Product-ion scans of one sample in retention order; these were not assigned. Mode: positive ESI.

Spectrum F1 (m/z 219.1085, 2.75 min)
Intense (over 50%):
217.106, 169.114, 157.061, 196.051
Moderate (10 to 50%):
189.055, 118.833, 170.125, 175.055, 115.089, 192.016, 152.970, 115.007, 135.013, 173.071, 178.035, 162.070, 176.930, 195.078, 118.939, 166.059, 178.941, 198.974, 134.959, 162.971, 172.046, 139.062, 168.073, 147.080, 179.064, 196.956, 200.997, 61.910, 140.995, 162.930, 168.977, 101.936

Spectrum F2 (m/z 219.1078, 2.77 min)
Intense (over 50%):
217.104, 197.979
Moderate (10 to 50%):
179.962, 159.062, 175.973, 204.989, 199.078, 216.178, 182.113, 206.091, 133.090, 189.030, 169.047, 176.058, 157.041, 201.023, 155.057, 134.956, 134.981, 200.003, 142.913, 171.079, 101.004, 200.040, 203.082, 196.953, 133.956, 154.988, 175.006, 174.096, 176.105, 192.974, 64.924, 162.976

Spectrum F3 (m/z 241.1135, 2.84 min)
Intense (over 50%):
162.972, 180.984
Moderate (10 to 50%):
239.122, 127.039, 239.160, 173.055, 137.072, 179.958, 164.972, 195.078, 160.968, 225.108, 193.089, 183.068, 151.114, 210.075, 166.060, 197.971, 164.114, 183.132, 195.178, 98.959, 140.144, 192.107, 213.146, 217.037, 119.087, 160.993, 230.992, 227.887, 149.039, 204.142, 179.070, 227.070, 171.079

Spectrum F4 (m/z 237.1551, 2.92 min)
Intense (over 50%):
235.129
Moderate (10 to 50%):
201.173, 167.054, 197.935, 107.089, 207.849, 110.972, 206.088, 219.144, 170.019, 192.077, 195.913, 195.098, 229.072, 158.058, 235.094, 155.041, 164.028, 102.077, 137.976, 201.063, 148.971, 191.110, 197.019, 217.119, 222.019, 114.052, 180.068, 202.949, 121.063, 140.144, 207.152, 231.067, 148.079, 196.114, 198.103

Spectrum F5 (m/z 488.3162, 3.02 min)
Intense (over 50%):
470.288
Moderate (10 to 50%):
414.274, 413.267, 149.947, 474.275, 225.108, 279.209, 162.054, 403.183, 446.072, 389.259, 400.063, 438.926, 159.088, 452.286, 469.275, 486.260, 248.101, 473.301, 308.989, 329.104, 443.516, 371.808, 295.165, 422.851, 339.989, 426.155, 431.182, 288.922, 433.113, 286.930, 416.674, 442.230, 448.302, 334.949, 311.042

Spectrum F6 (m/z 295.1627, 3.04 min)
Intense (over 50%):
160.134, 293.132, 127.078, 277.238, 227.050, 98.104, 256.033, 179.149, 259.128, 170.971, 250.980, 139.972, 221.119, 135.056, 262.149
Moderate (10 to 50%):
201.046, 253.138, 293.080, 128.061, 195.997, 207.115, 257.247, 113.093, 119.084, 159.996, 257.018, 123.119, 279.147, 158.925, 169.120, 183.120, 193.977, 253.071, 229.093, 197.012, 250.035

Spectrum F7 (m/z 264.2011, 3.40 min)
Intense (over 50%):
213.098, 102.998, 182.082, 210.137, 177.026, 215.034, 235.100, 147.079, 180.058, 133.065, 196.954, 184.029, 198.978, 232.026, 157.017, 223.059, 141.981, 227.102, 207.042, 236.104, 245.067, 129.864, 180.924, 243.071, 175.107, 262.176, 140.142, 203.992, 209.091, 162.097, 225.082, 262.134, 162.975, 223.175, 244.955, 185.042

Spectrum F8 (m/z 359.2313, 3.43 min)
Intense (over 50%):
357.203
Moderate (10 to 50%):
341.209, 293.191, 357.160, 231.141, 155.086, 220.931, 249.162, 297.185, 348.905, 168.095, 216.133, 300.202, 249.134, 285.157, 135.084, 136.942, 171.112, 299.930, 333.363, 124.883, 211.142, 231.104, 356.224, 193.097, 223.145, 245.073, 259.209, 279.170, 338.769, 142.106, 149.093, 279.193, 299.207, 320.152, 213.159

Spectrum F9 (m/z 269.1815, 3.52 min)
Intense (over 50%):
237.146
Moderate (10 to 50%):
267.160, 197.130, 139.968, 137.095, 192.155, 221.118, 145.041, 229.097, 123.044, 158.968, 195.018, 218.106, 181.073, 225.153, 251.173, 127.115, 229.070, 265.150, 193.050, 233.187, 236.104, 187.053, 228.062, 192.945, 139.006, 180.953, 181.116, 192.078, 194.055, 155.897, 223.195, 219.130, 123.027, 171.091, 100.041

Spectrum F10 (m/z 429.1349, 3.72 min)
Intense (over 50%):
385.086, 149.024, 193.045
Moderate (10 to 50%):
104.911, 320.084, 133.069, 297.039, 220.126, 403.112, 267.106, 341.237, 84.033, 289.919, 201.119, 281.110, 176.037, 365.069, 387.102, 427.310, 273.104, 299.116, 341.159, 396.115, 272.881, 348.988, 371.220, 299.195, 325.186, 359.222, 369.168, 281.160, 331.033, 332.885, 362.890, 391.164, 426.162

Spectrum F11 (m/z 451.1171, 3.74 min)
Intense (over 50%):
449.252
Moderate (10 to 50%):
387.477, 363.185, 310.235, 251.932, 275.064, 357.169, 244.938, 336.306, 283.062, 297.068, 370.242, 104.022, 271.105, 289.912, 365.080, 278.909, 374.177, 385.115, 407.077, 173.100, 391.146, 428.876, 235.141, 305.718, 359.150, 373.200, 420.446, 448.717, 271.262, 376.297, 121.100, 243.936, 415.209, 440.096, 448.270

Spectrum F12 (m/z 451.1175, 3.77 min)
Intense (over 50%):
449.230, 292.150, 339.159, 346.177
Moderate (10 to 50%):
362.166, 312.935, 374.224, 432.015, 385.268, 448.278, 379.780, 426.470, 106.127, 251.124, 372.198, 432.247, 310.977, 373.147, 107.046, 355.228, 262.070, 427.140, 213.097, 276.158, 405.136, 123.860, 289.063, 292.078, 244.973, 372.932, 231.915, 336.891, 399.183, 313.206, 373.197, 413.013

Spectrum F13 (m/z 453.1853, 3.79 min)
Intense (over 50%):
451.097
Moderate (10 to 50%):
296.208, 256.890, 289.310, 434.161, 210.104, 302.983, 336.275, 387.850, 377.678, 136.975, 343.221, 377.910, 123.039, 334.161, 415.184, 263.063, 282.949, 421.296, 161.042, 209.087, 330.838, 332.182, 392.867, 267.100, 363.180, 188.113, 366.143, 390.154, 283.130, 355.131, 231.094, 450.222

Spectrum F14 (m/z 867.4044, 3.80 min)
Intense (over 50%):
453.167
Moderate (10 to 50%):
454.168, 455.166, 437.196, 438.199
Faint (up to 10%):
438.241, 302.208, 277.141, 456.157, 491.141, 457.184, 457.249, 377.152, 775.211, 282.915, 772.283, 267.833, 663.627, 752.994, 795.285, 627.899, 366.950

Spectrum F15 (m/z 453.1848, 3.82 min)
Intense (over 50%):
451.099
Moderate (10 to 50%):
377.922, 227.098, 451.029, 374.413, 308.156, 246.208, 331.124, 345.348, 149.100, 217.049, 202.091, 182.057, 355.163, 373.378, 374.167, 220.865, 262.941, 391.189, 451.257, 232.024, 288.918, 299.898, 387.717, 247.095, 345.145, 293.185, 349.075, 370.898, 450.258, 263.122, 221.146, 244.033, 325.216, 353.120, 415.180

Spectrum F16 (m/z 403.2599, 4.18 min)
Intense (over 50%):
401.227
Moderate (10 to 50%):
135.060, 193.899, 288.922, 323.173, 191.061, 371.182, 245.104, 277.304, 380.976, 121.065, 207.104, 255.168, 342.931, 360.899, 279.914, 210.122, 329.067, 357.919, 383.252, 340.958, 357.088, 272.142, 370.899, 401.157, 249.017, 291.002, 300.153, 308.027, 317.202, 345.241, 179.964, 338.977, 363.262, 313.861, 275.125

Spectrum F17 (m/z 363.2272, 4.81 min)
Intense (over 50%):
361.231, 97.027, 294.038, 324.147, 107.879, 223.056, 257.146, 325.175
Moderate (10 to 50%):
279.309, 255.104, 133.085, 292.086, 314.317, 333.057, 268.918, 107.964, 158.963, 162.099, 171.111, 226.948, 237.077, 274.158, 161.092, 297.185, 322.694, 127.033, 297.086, 317.238, 251.138, 131.087, 233.068, 286.047, 342.065, 176.121, 154.031

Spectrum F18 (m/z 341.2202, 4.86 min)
Intense (over 50%):
277.180, 323.198, 278.183
Moderate (10 to 50%):
339.195, 284.072, 125.059, 172.013, 220.978, 251.968, 329.938, 324.201, 224.906, 295.939, 266.922, 267.124, 109.100, 137.057, 221.905, 225.103, 275.928, 88.123, 267.892, 155.977, 179.967, 339.146, 95.083, 231.946, 308.912, 339.289
Faint (up to 10%):
181.159, 240.235, 250.196, 272.879, 338.916, 290.135, 295.192

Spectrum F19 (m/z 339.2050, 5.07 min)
Intense (over 50%):
277.180, 301.303
Moderate (10 to 50%):
321.338, 135.943, 295.186, 211.101, 324.897, 337.096, 337.254, 175.107, 286.216, 282.173, 294.049, 315.995, 323.200, 336.765, 183.955, 296.942, 171.020, 199.211, 240.920, 337.221, 123.015, 306.688, 174.126, 174.978, 195.115, 200.159, 290.880, 137.058, 263.125, 293.169, 305.247, 320.276, 253.189, 257.143

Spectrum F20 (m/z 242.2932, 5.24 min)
Intense (over 50%):
180.988, 217.117, 107.084, 112.954, 185.128, 201.188, 227.167, 152.986, 169.100, 197.188, 232.923, 53.044, 212.979, 202.035, 202.112, 167.036, 143.104, 226.143, 135.118, 139.114, 121.910, 221.999, 199.116, 207.141, 229.075
Moderate (10 to 50%):
147.112, 179.084, 195.997, 218.865, 130.159, 156.088, 215.034

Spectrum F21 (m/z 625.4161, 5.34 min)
Intense (over 50%):
371.164, 288.914, 623.287, 226.951
Moderate (10 to 50%):
554.559, 444.861, 241.933, 308.848, 486.324, 435.875, 454.147, 215.092, 471.043, 622.521, 607.715, 516.740, 527.123, 534.891, 305.169, 373.163, 547.696, 600.628, 99.106, 489.837, 515.352, 524.819, 313.129, 372.170, 443.184, 263.122, 493.114, 623.385, 133.980, 436.220, 525.047, 609.414

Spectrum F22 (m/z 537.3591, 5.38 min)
Intense (over 50%):
279.192
Moderate (10 to 50%):
280.199, 295.162, 343.012, 398.472, 303.177, 480.475, 493.110, 514.048, 263.138, 493.261, 495.203
Faint (up to 10%):
281.201, 386.140, 281.996, 331.175, 460.086, 291.033, 304.169, 441.305, 469.106, 518.116, 535.195, 248.157, 266.168, 363.092, 454.130, 189.086, 202.950, 283.173, 337.060, 465.265, 325.155, 522.368

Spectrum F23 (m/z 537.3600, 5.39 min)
Intense (over 50%):
279.192, 280.199, 535.286, 507.505, 517.216, 528.473, 399.112, 461.740, 532.795, 303.160, 278.223, 510.346, 503.952, 256.177
Moderate (10 to 50%):
126.033, 530.506, 404.909, 221.025, 442.192, 347.853, 463.251, 535.377, 175.109, 227.920, 365.142, 447.131

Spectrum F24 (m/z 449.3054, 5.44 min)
Intense (over 50%):
447.256, 199.090, 277.013, 341.106, 405.170, 186.083, 367.168, 410.148, 341.996, 445.672, 351.127, 215.086, 263.130, 337.163, 338.164, 251.160, 373.991, 379.126, 417.153, 428.199, 442.318
Moderate (10 to 50%):
428.133, 385.179, 430.091, 401.166, 407.191, 373.165

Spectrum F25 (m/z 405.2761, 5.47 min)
Intense (over 50%):
387.294, 309.090, 292.893, 278.070, 213.089, 175.146, 293.133, 255.000, 363.149, 270.975, 152.954, 235.130, 105.073, 236.281, 292.127, 144.089, 331.179, 371.208, 384.863, 359.171, 389.181

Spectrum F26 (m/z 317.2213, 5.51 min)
Intense (over 50%):
315.225
Moderate (10 to 50%):
242.282, 143.085, 178.057, 197.020, 202.057, 100.078, 301.214, 187.004, 105.070, 177.044, 248.936, 191.124, 197.135, 232.895, 167.085, 201.122, 144.089, 233.922, 225.170, 244.070, 282.183, 271.105, 296.160, 315.097, 117.070, 162.134, 241.104, 296.691, 251.895, 147.082, 157.074, 169.110, 237.144, 281.134, 161.127

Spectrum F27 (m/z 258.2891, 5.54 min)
Intense (over 50%):
189.163
Moderate (10 to 50%):
256.278, 147.064, 181.084, 145.111, 181.142, 120.980, 123.118, 221.217, 231.037, 234.928, 95.090, 125.897, 133.103, 137.131, 155.108, 227.164, 169.084, 170.007, 111.117, 151.108, 127.076, 139.112, 159.116, 195.143, 236.942, 178.988, 97.103, 121.099, 162.972, 131.053, 220.948, 65.898, 125.094, 140.111, 197.997

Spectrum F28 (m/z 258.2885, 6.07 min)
Intense (over 50%):
256.299
Moderate (10 to 50%):
195.115, 215.930, 200.097, 189.023, 149.066
Faint (up to 10%):
244.099, 162.011, 169.002, 237.080, 174.972, 180.177, 232.055, 208.174, 173.134, 203.035

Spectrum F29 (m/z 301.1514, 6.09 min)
Intense (over 50%):
299.213, 188.867, 197.986, 121.101, 99.989, 137.136, 191.012, 165.090, 185.074, 187.151, 285.926, 298.948, 144.010, 149.108, 288.111
Moderate (10 to 50%):
129.067, 189.081, 289.165, 88.860, 248.035, 283.194, 186.134, 191.100, 208.133, 299.117, 131.080, 175.146, 221.087, 225.111, 258.943, 145.101, 119.083, 219.138, 261.038, 216.914, 216.952

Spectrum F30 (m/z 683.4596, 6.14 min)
Intense (over 50%):
502.135, 556.234, 341.160, 398.905, 550.420, 577.524, 287.155, 565.787, 127.036, 645.322, 430.925, 666.404, 672.794, 199.096, 226.947, 681.909, 185.098, 187.107, 575.236, 183.114, 476.831, 517.763, 347.174, 381.283, 426.266, 478.858, 611.376, 232.106, 301.154, 385.226, 617.037, 309.205, 379.296, 380.274, 512.281, 619.051

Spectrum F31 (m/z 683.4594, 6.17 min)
Intense (over 50%):
380.277, 199.093, 611.657, 226.948, 595.272, 680.273, 552.856, 560.800, 623.193, 215.086, 466.262, 214.917, 331.193, 645.722, 607.020, 679.479, 249.111, 325.173, 357.178, 434.191, 259.122, 336.881, 605.070, 646.278, 681.400, 356.908, 375.246, 680.424, 135.118, 597.317, 598.349, 154.091, 205.989, 366.113, 472.206, 558.296

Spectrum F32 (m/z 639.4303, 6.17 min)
Intense (over 50%):
482.174, 211.110, 135.081, 121.105, 239.131, 553.297, 506.815, 401.178, 505.781, 540.193, 230.113, 467.329, 544.758, 385.206, 222.901, 375.211, 413.123, 565.826, 203.103, 233.150, 308.866, 317.213, 389.876, 270.972, 415.870, 551.121, 554.318

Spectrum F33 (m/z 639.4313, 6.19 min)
Intense (over 50%):
637.154, 341.128, 553.308, 285.086, 573.253, 227.945, 373.198, 383.268, 459.822, 585.221, 636.667, 155.071, 319.155, 327.193, 193.083, 615.211, 169.082, 275.098, 199.093, 251.185, 637.261, 128.961, 361.206, 527.339, 193.113, 566.773, 568.812, 544.317, 126.067, 187.088, 360.866, 392.190, 271.146, 380.270, 450.225, 583.912

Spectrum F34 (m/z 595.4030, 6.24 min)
Intense (over 50%):
443.889, 216.091, 509.279, 394.871, 485.295, 229.127, 98.047, 246.102, 535.215, 554.959, 405.876, 259.116, 571.516, 347.164, 299.196, 470.777, 135.060, 320.144, 483.836, 314.265, 481.183, 593.177, 158.963, 170.093, 277.069, 375.200, 503.948, 226.951, 269.105, 469.237, 592.436, 398.831, 381.451

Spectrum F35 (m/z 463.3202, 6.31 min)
Intense (over 50%):
353.200, 93.860, 419.174, 448.880, 326.905, 185.091, 402.799, 244.973, 342.895, 171.062, 225.192, 460.263, 431.728, 449.344, 367.180, 405.094, 134.096, 358.165, 384.871, 422.847, 231.095, 375.848, 442.176, 259.943, 298.057, 348.169, 461.335, 260.967, 302.133, 351.418
Moderate (10 to 50%):
219.095, 284.119, 427.833, 246.968, 383.163, 439.110

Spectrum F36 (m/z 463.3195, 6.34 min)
Intense (over 50%):
201.072, 275.111, 377.188, 419.177, 178.116, 299.165, 364.185, 448.297, 199.096, 443.084, 458.172, 363.077, 212.984, 331.019, 331.240, 361.252, 420.185, 154.959, 362.713, 111.038, 219.100, 326.143, 331.197, 378.131, 107.968, 383.143, 385.277, 404.873, 142.061, 272.829, 357.175, 358.172, 432.279, 438.922, 442.191, 271.159

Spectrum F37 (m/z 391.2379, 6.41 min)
Intense (over 50%):
315.960, 129.038, 389.201, 307.193, 329.252, 145.101, 389.250, 353.204, 140.050, 198.005, 388.314, 99.074, 359.364, 363.134, 350.892, 373.153, 282.920, 328.065, 347.383

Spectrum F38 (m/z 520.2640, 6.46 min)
Intense (over 50%):
390.333, 486.395, 504.400, 381.175, 137.059, 208.875, 335.921, 346.081, 438.484, 278.156, 372.338, 207.164, 237.059, 435.128, 372.165, 415.176, 517.371, 498.499, 363.187, 267.875, 430.822, 294.243, 479.835
Moderate (10 to 50%):
182.157, 453.147, 487.396, 335.181, 171.117, 483.297

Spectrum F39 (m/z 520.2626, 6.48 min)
Intense (over 50%):
485.293, 504.403, 136.008, 431.317, 401.190, 401.385, 330.827, 221.131, 305.211, 432.226, 486.392, 507.509, 498.285, 504.304, 352.855, 397.146, 468.206, 493.985, 255.845, 398.810, 437.205, 481.134, 513.227, 276.228, 395.154, 518.348, 373.321, 433.315, 450.444, 498.494, 250.866, 420.835, 261.089, 314.857, 342.875, 439.246

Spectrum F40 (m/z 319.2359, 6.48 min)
Intense (over 50%):
99.042, 162.979, 302.817, 178.948, 213.036, 299.154, 272.211, 244.170, 150.176, 202.205, 304.232, 219.097, 317.273, 161.100, 299.199, 317.248

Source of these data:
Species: Cyanobacteria
Instrument: maXis
Preparation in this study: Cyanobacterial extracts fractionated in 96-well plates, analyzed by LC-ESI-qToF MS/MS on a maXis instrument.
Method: LC-ESI-qToF MS/MS, maXis
Dataset: Cyanobacteria
